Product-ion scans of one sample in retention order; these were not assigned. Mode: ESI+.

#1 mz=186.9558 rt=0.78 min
* 186.9576 ... 100
* 181.9456 ... 43
* 113.0670 ... 35
* 153.9230 ... 28
* 131.9773 ... 27
* 117.9547 ... 26
* 86.0812 ... 23
* 169.0307 ... 22
* 171.0693 ... 22
* 181.9730 ... 22
* 102.9530 ... 21
* 169.1225 ... 21
* 105.0336 ... 20
* 182.9464 ... 18
* 163.9628 ... 17
* 146.8929 ... 17
* 145.9489 ... 15
* 113.9635 ... 9
* 145.9079 ... 5
* 163.0065 ... 5

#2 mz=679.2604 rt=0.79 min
* 365.1348 ... 100
* 337.1030 ... 70
* 366.1435 ... 20
* 338.1031 ... 13
* 337.0104 ... 4
* 365.0241 ... 3
* 440.2277 ... 3
* 453.1491 ... 3
* 268.1404 ... 3
* 233.0890 ... 3
* 243.0963 ... 3
* 493.2032 ... 3
* 336.9658 ... 3
* 366.0456 ... 2
* 220.1613 ... 2
* 364.9280 ... 2
* 330.0414 ... 2
* 555.0348 ... 2
* 491.0390 ... 2
* 366.7580 ... 2
* 367.1510 ... 2
* 607.2078 ... 2

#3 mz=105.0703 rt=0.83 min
* 105.0697 ... 100
* 105.0326 ... 23
* 105.4204 ... 1

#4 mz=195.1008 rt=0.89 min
* 195.0972 ... 100
* 170.9694 ... 15
* 149.0224 ... 14

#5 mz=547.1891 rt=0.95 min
* 337.1021 ... 100
* 338.1123 ... 22
* 233.0823 ... 19
* 337.0106 ... 4
* 339.1056 ... 4
* 338.0553 ... 3
* 338.0116 ... 3
* 534.0947 ... 2
* 365.1327 ... 2
* 290.1313 ... 2
* 363.1078 ... 2
* 234.0814 ... 2
* 283.0244 ... 2
* 379.3048 ... 2
* 280.0737 ... 2
* 252.2200 ... 2
* 417.1166 ... 2
* 205.0193 ... 2
* 168.1257 ... 1
* 230.1458 ... 1
* 231.1360 ... 1
* 367.1543 ... 1

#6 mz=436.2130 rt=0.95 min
* 122.0974 ... 100
* 105.0718 ... 41
* 337.1099 ... 23
* 123.1020 ... 22
* 233.0734 ... 21
* 337.1990 ... 19
* 202.1216 ... 19
* 337.0566 ... 18
* 247.0855 ... 18
* 302.1630 ... 14
* 274.1398 ... 13
* 273.0987 ... 13
* 163.0348 ... 12
* 127.0612 ... 12
* 258.1093 ... 12
* 289.0189 ... 12
* 200.0779 ... 11
* 232.1425 ... 11
* 353.0016 ... 11
* 400.1409 ... 11
* 328.1819 ... 11
* 413.2052 ... 10

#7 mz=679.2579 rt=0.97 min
* 365.1333 ... 100
* 337.1023 ... 53
* 366.1320 ... 18
* 338.1073 ... 8
* 337.0510 ... 7
* 367.1443 ... 5
* 337.1490 ... 5
* 338.0684 ... 4
* 339.0600 ... 2
* 479.0672 ... 2
* 521.3034 ... 2
* 339.1045 ... 2
* 510.1740 ... 2
* 322.1505 ... 2
* 336.8262 ... 2
* 369.2688 ... 2
* 90.0524 ... 2
* 336.9747 ... 2
* 395.9941 ... 2
* 396.9192 ... 2
* 332.1763 ... 2
* 554.2797 ... 1

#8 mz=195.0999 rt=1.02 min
* 195.0968 ... 100
* 178.1308 ... 11
* 134.0008 ... 9
* 179.0993 ... 9
* 189.0190 ... 7

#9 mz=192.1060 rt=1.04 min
* 128.1046 ... 100
* 192.1049 ... 54
* 128.0830 ... 28
* 174.0863 ... 22
* 102.0519 ... 17
* 173.0865 ... 16
* 105.0322 ... 16
* 173.0727 ... 12
* 165.0686 ... 12
* 141.0986 ... 11

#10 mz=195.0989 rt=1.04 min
* 195.0991 ... 100
* 99.0768 ... 15
* 179.0864 ... 15
* 177.1218 ... 8

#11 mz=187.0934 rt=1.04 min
* 187.0934 ... 100
* 152.0873 ... 8
* 98.0633 ... 7
* 141.0847 ... 7
* 129.0185 ... 6
* 159.9699 ... 5
* 153.0974 ... 5
* 169.0782 ... 4
* 113.0569 ... 4
* 181.9290 ... 3
* 87.0470 ... 2
* 168.1433 ... 2

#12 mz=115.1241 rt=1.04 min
* 115.1209 ... 100
* 89.0604 ... 14
* 111.7198 ... 8
* 99.6869 ... 5

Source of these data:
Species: Homo sapiens
MS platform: maXis
Study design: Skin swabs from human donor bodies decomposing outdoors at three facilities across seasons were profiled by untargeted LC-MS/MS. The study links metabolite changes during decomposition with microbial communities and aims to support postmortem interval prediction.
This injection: extract: 80% methanol; treatment: decomposition of donor body outdoors; method: reverse phase C18, positive ESI, maXis II; clinical group: deceased; material: skin swab
Data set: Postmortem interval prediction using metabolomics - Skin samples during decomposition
